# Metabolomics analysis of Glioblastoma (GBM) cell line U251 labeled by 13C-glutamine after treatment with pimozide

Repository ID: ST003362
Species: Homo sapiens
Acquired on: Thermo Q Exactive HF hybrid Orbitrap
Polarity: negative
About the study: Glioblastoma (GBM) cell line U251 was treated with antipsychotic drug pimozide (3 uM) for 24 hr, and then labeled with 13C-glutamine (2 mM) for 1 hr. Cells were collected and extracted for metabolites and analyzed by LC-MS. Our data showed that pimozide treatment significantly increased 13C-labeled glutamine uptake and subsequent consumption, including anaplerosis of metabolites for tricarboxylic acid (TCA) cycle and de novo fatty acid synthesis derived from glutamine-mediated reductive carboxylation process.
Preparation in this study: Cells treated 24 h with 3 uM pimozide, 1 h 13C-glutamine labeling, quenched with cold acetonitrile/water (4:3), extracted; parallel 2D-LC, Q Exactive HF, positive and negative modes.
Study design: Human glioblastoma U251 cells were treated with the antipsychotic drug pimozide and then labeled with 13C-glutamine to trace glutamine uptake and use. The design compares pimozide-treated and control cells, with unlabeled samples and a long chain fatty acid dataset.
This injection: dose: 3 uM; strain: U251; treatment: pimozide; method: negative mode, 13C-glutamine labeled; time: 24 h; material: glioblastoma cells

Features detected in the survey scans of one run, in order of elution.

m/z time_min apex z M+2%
170.848 6.66 2.8e5 - -
177.845 6.66 2.7e5 - -
178.834 6.66 2.3e5 - -
203.799 6.67 1.5e6 - -
88.004 6.67 1.1e6 - -
205.840 6.67 5.8e5 - -
116.035 6.67 5.5e5 - -
131.035 6.67 5.4e5 - -
207.836 6.67 5.2e5 - -
145.051 6.67 3.1e5 - -
212.951 6.67 2.5e5 - -
129.056 6.67 2.3e5 - -
231.931 6.67 3.7e5 - -
231.999 6.67 2.7e5 - -
181.837 6.67 7.5e5 - -
179.841 6.67 9.0e5 - -
183.834 6.68 2.6e5 - -
177.971 6.69 4.7e5 - -
87.009 6.69 5.3e5 - -
244.877 6.69 2.5e5 - -
116.072 6.69 2.2e5 - -
179.968 6.69 2.1e5 - -
69.009 6.69 2.5e5 - -
188.000 6.70 3.3e5 - -
288.083 6.70 2.2e5 - -
242.078 6.70 4.4e5 - -
259.004 6.73 9.9e5 - -
130.087 6.73 3.8e5 - -
187.043 6.73 2.3e5 - -
261.812 6.73 1.4e6 1 4
219.845 6.73 1.3e6 - -
317.830 6.73 4.2e5 - -
232.853 6.73 3.4e5 - -
234.850 6.73 2.4e5 - -
315.833 6.73 4.5e5 - -
103.015 6.74 2.6e5 - -
190.928 6.74 2.4e5 - -
221.842 6.74 8.2e5 - -
260.815 6.74 6.6e5 - -
177.845 6.75 2.1e5 - -
